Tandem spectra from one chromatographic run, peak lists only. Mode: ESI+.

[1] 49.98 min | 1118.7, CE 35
Weak [<25%]: [1100.8]
Strong [>25%]: [412.5 / 496.3 / 838.1 / 870.2 / 883.4 / 934.4]

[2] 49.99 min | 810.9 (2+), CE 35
Weak [<25%]: [308.2 / 456.2 / 666.0 / 680.9 / 722.6 / 727.7 / 737.4 / 788.1 / 793.1 / 801.7 / 994.4 / 1065.4 / 1066.5 / 1164.5 / 1165.5 / 1221.5 / 1222.6]
Strong [>25%]: [680.1 / 736.5]

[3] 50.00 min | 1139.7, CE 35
Weak [<25%]: [1010.6 / 1053.6 / 1082.6]
Strong [>25%]: [1081.5 / 1121.6]

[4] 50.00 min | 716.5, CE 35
Strong [>25%]: [575.4]

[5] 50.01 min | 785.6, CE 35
Weak [<25%]: [269.0 / 271.2 / 283.3 / 320.5 / 375.4 / 387.3 / 388.4 / 406.9 / 478.6 / 492.8 / 504.4 / 521.5 / 548.2 / 562.4 / 575.4 / 590.2 / 649.9 / 656.9 / 696.7 / 724.2 / 739.9 / 758.7 / 765.6 / 767.5]
Strong [>25%]: [553.2 / 554.0 / 643.6 / 644.5]

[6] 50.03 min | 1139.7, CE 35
Weak [<25%]: [1010.4 / 1111.6]
Strong [>25%]: [1081.6 / 1121.6]

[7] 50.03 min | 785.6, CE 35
Weak [<25%]: [387.4 / 388.1 / 395.3 / 455.5 / 461.5 / 472.3 / 473.3 / 479.3 / 500.7 / 502.3 / 503.4 / 504.6 / 505.5 / 521.4 / 523.9 / 548.7 / 554.0 / 575.3 / 643.5 / 649.3 / 650.1 / 674.4 / 691.7 / 742.6 / 753.2 / 768.0]
Strong [>25%]: [553.3 / 644.5]

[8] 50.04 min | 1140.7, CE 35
Weak [<25%]: [1011.6 / 1121.8]
Strong [>25%]: [1081.6 / 1082.6 / 1122.6]

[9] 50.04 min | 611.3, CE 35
Weak [<25%]: [195.1 / 196.1 / 197.1 / 236.1 / 237.3 / 355.2 / 365.3 / 366.3 / 367.3 / 368.3 / 369.2 / 370.2 / 436.2 / 437.2 / 438.3 / 448.3 / 578.3 / 593.3 / 594.4]
Strong [>25%]: [397.2 / 398.2 / 399.2 / 449.2 / 450.2 / 579.4]

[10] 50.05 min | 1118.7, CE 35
Weak [<25%]: [410.6 / 496.5 / 502.3 / 509.6 / 597.5]
Strong [>25%]: [504.4 / 510.4 / 608.4 / 835.8 / 970.2 / 978.0 / 987.5]

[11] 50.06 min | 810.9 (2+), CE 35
Weak [<25%]: [308.3 / 439.0 / 666.1 / 722.6 / 727.4 / 728.0 / 788.9 / 793.2 / 794.0 / 994.4 / 995.5 / 1065.4 / 1066.6 / 1165.5 / 1166.6 / 1221.5 / 1222.5]
Strong [>25%]: [679.8 / 680.5 / 736.3 / 737.0 / 788.1 / 1164.5]

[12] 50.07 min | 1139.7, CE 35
Weak [<25%]: [1010.5 / 1082.5]
Strong [>25%]: [1081.6 / 1121.6]

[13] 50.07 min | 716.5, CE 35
Strong [>25%]: [575.4]

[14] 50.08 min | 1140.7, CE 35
Weak [<25%]: [1010.5]
Strong [>25%]: [1081.6 / 1082.6 / 1121.6 / 1122.6]

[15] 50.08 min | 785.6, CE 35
Weak [<25%]: [319.3 / 375.6 / 387.4 / 388.3 / 424.8 / 427.5 / 467.4 / 494.2 / 503.5 / 504.3 / 505.3 / 520.1 / 521.3 / 522.2 / 523.7 / 525.4 / 548.6 / 554.1 / 619.5 / 636.9 / 643.6 / 651.0 / 739.8 / 742.8 / 769.3]
Strong [>25%]: [502.5 / 553.5 / 644.4]

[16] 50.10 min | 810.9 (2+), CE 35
Weak [<25%]: [308.2 / 456.2 / 538.3 / 555.2 / 722.6 / 727.7 / 793.2 / 793.9 / 801.7 / 994.4 / 1065.5 / 1066.4 / 1165.5 / 1221.6 / 1222.6]
Strong [>25%]: [666.0 / 679.8 / 680.5 / 736.3 / 737.0 / 788.1 / 1164.5]

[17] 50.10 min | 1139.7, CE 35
Weak [<25%]: [1010.5 / 1053.6]
Strong [>25%]: [1081.5 / 1121.5]

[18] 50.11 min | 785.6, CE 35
Weak [<25%]: [319.4 / 334.4 / 375.4 / 388.4 / 478.5 / 501.4 / 502.4 / 503.4 / 520.2 / 521.1 / 523.1 / 554.5 / 560.4 / 600.5 / 640.6 / 643.1 / 656.5 / 733.5 / 739.4 / 767.7]
Strong [>25%]: [553.4 / 644.5]

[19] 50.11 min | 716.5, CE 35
Strong [>25%]: [575.4]

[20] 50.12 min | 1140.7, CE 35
Weak [<25%]: [1011.6 / 1054.5 / 1083.6 / 1112.6 / 1121.7]
Strong [>25%]: [1081.7 / 1082.6 / 1122.6]

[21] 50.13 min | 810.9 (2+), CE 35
Weak [<25%]: [308.2 / 666.0 / 681.0 / 722.6 / 727.7 / 737.4 / 787.8 / 788.5 / 793.2 / 793.9 / 994.3 / 1065.4 / 1066.4 / 1164.5 / 1165.6 / 1166.5 / 1221.5 / 1222.6]
Strong [>25%]: [680.1 / 736.5]

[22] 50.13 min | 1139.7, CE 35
Weak [<25%]: [1010.6 / 1082.6 / 1111.6]
Strong [>25%]: [1081.6 / 1121.6]

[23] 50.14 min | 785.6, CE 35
Weak [<25%]: [303.9 / 319.4 / 330.6 / 387.1 / 388.6 / 500.3 / 502.4 / 504.5 / 506.6 / 521.3 / 522.3 / 523.5 / 532.6 / 554.4 / 601.6 / 602.4 / 619.2 / 627.4 / 643.6 / 649.7 / 657.5 / 687.6 / 705.6 / 739.5 / 753.2 / 767.6]
Strong [>25%]: [553.5 / 644.5]

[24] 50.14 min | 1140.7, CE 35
Weak [<25%]: [1011.6 / 1121.7]
Strong [>25%]: [1081.6 / 1082.6 / 1122.6]

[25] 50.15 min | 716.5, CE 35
Strong [>25%]: [575.5]

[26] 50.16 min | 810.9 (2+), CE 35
Weak [<25%]: [308.2 / 456.2 / 665.9 / 666.6 / 671.4 / 680.9 / 722.4 / 723.1 / 727.7 / 788.9 / 793.2 / 794.1 / 801.7 / 994.5 / 995.4 / 1065.5 / 1066.4 / 1165.5 / 1221.5 / 1222.5]
Strong [>25%]: [680.0 / 736.3 / 736.9 / 788.1 / 1164.5]

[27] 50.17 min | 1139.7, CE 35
Weak [<25%]: [1010.6 / 1082.6]
Strong [>25%]: [1081.6 / 1121.6]

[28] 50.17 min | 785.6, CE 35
Weak [<25%]: [283.3 / 319.3 / 365.1 / 387.4 / 448.5 / 455.5 / 502.4 / 505.2 / 520.2 / 520.9 / 522.4 / 554.3 / 658.6 / 687.6 / 729.6 / 739.5 / 767.5]
Strong [>25%]: [553.5 / 644.5]

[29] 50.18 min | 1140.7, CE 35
Weak [<25%]: [1011.6 / 1121.6]
Strong [>25%]: [1081.6 / 1082.6 / 1122.5]

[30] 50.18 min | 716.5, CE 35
Strong [>25%]: [575.5]

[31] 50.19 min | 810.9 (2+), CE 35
Weak [<25%]: [666.0 / 722.5 / 727.8 / 737.4 / 788.0 / 789.0 / 793.2 / 794.1 / 801.6 / 994.5 / 1065.4 / 1066.4 / 1164.4 / 1165.5 / 1221.6 / 1222.5]
Strong [>25%]: [679.8 / 680.5 / 736.6]

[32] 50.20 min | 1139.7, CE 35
Weak [<25%]: [1010.7 / 1082.6]
Strong [>25%]: [1081.5 / 1121.6]

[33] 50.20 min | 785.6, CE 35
Weak [<25%]: [271.1 / 319.3 / 387.5 / 388.3 / 465.2 / 486.4 / 502.4 / 503.4 / 504.4 / 505.3 / 520.3 / 521.3 / 522.3 / 547.3 / 548.7 / 599.8 / 601.8 / 649.5 / 687.5 / 697.1 / 720.3 / 739.7 / 741.9 / 742.5 / 764.1 / 767.8]
Strong [>25%]: [553.5 / 644.4]

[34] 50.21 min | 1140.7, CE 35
Weak [<25%]: [1010.5 / 1011.6 / 1053.6]
Strong [>25%]: [1081.6 / 1082.6 / 1121.6 / 1122.6]

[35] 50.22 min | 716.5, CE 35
Strong [>25%]: [575.4]

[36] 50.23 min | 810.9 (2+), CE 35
Weak [<25%]: [665.9 / 666.5 / 681.0 / 722.3 / 723.0 / 727.7 / 728.4 / 737.4 / 788.0 / 789.0 / 793.1 / 794.0 / 801.7 / 994.4 / 1065.4 / 1066.5 / 1164.5 / 1165.5 / 1221.5 / 1222.5]
Strong [>25%]: [680.0 / 736.5]

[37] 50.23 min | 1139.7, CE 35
Weak [<25%]: [1010.6 / 1082.6 / 1111.6]
Strong [>25%]: [1081.6 / 1121.6]

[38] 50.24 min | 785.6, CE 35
Weak [<25%]: [319.0 / 320.4 / 339.4 / 375.5 / 387.2 / 451.6 / 502.5 / 504.5 / 505.5 / 506.5 / 520.3 / 524.4 / 525.2 / 533.6 / 547.6 / 548.9 / 557.1 / 579.2 / 637.2 / 643.4 / 650.1 / 687.6 / 749.5 / 765.3 / 767.6]
Strong [>25%]: [388.4 / 553.5 / 644.4]

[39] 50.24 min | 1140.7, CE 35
Weak [<25%]: [1011.5 / 1083.5 / 1112.6 / 1121.9]
Strong [>25%]: [1081.8 / 1082.6 / 1122.6]

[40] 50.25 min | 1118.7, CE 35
Weak [<25%]: [354.0 / 413.5 / 681.5 / 806.4 / 851.2 / 980.5]
Strong [>25%]: [331.2 / 496.3 / 510.6 / 563.3 / 767.7 / 1091.7]

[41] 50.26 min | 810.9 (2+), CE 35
Weak [<25%]: [666.1 / 681.0 / 722.6 / 737.4 / 787.8 / 788.6 / 793.1 / 793.9 / 994.3 / 1065.5 / 1066.5 / 1164.6 / 1165.5 / 1221.5 / 1222.5]
Strong [>25%]: [680.1 / 736.6]

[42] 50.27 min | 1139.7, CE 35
Weak [<25%]: [1010.5 / 1082.7 / 1111.5]
Strong [>25%]: [1081.6 / 1121.6]

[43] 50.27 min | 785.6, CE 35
Weak [<25%]: [317.4 / 369.3 / 388.6 / 415.6 / 421.1 / 455.5 / 494.5 / 503.2 / 505.4 / 506.4 / 516.3 / 519.5 / 520.5 / 524.6 / 525.4 / 598.9 / 643.3 / 645.4 / 656.5 / 687.4 / 690.7 / 739.6 / 750.9 / 759.4 / 767.5]
Strong [>25%]: [502.4 / 553.6 / 644.4]

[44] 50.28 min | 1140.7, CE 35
Weak [<25%]: [1011.6 / 1081.7 / 1112.4]
Strong [>25%]: [1082.6 / 1122.5]

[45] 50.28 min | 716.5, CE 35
Strong [>25%]: [575.4]

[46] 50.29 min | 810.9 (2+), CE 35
Weak [<25%]: [666.1 / 722.6 / 727.8 / 737.4 / 787.8 / 788.6 / 793.1 / 794.1 / 994.4 / 1065.5 / 1066.5 / 1164.5 / 1165.5 / 1221.5 / 1222.5]
Strong [>25%]: [679.8 / 680.5 / 736.6]

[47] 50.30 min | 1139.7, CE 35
Weak [<25%]: [1010.6 / 1082.6]
Strong [>25%]: [1081.5 / 1121.6]

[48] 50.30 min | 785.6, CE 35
Weak [<25%]: [283.4 / 332.3 / 375.0 / 377.2 / 387.3 / 455.1 / 503.4 / 504.5 / 505.3 / 520.4 / 521.3 / 522.5 / 523.6 / 597.6 / 603.2 / 687.1 / 729.4 / 739.4 / 741.8 / 754.6 / 765.5 / 769.7 / 785.7]
Strong [>25%]: [502.4 / 553.5 / 643.6 / 644.6 / 767.8]

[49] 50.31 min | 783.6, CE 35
Weak [<25%]: [335.1 / 337.0 / 347.6 / 425.0 / 455.3 / 478.4 / 501.6 / 507.5 / 521.3 / 553.5 / 558.7 / 569.3 / 589.3 / 602.6 / 629.2 / 641.3 / 642.5 / 684.1 / 723.6 / 724.3 / 737.0 / 742.0 / 750.9]
Strong [>25%]: [502.5 / 503.6 / 520.2 / 559.4 / 765.3]

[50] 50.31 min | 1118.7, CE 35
Weak [<25%]: [851.8 / 988.3]
Strong [>25%]: [486.6 / 496.3 / 580.2 / 704.8 / 721.6 / 730.2 / 809.3 / 930.3 / 1043.5 / 1091.4 / 1099.9 / 1100.9]

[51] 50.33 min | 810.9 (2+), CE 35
Weak [<25%]: [538.3 / 666.1 / 681.0 / 722.6 / 727.7 / 737.4 / 788.1 / 788.9 / 793.3 / 801.9 / 994.5 / 1065.5 / 1066.5 / 1164.5 / 1165.5 / 1221.5 / 1222.6]
Strong [>25%]: [680.0 / 736.6]

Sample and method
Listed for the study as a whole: Solanum lycopersicum, Solanum peruvianum, Solanum pennellii, Solanum galapagense
Acquired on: LTQ-FT (Thermo Fisher Scientific)
Sample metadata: tissue: fruit; organism: Solanum lycopersicum; cultivar: Furikoma
Title: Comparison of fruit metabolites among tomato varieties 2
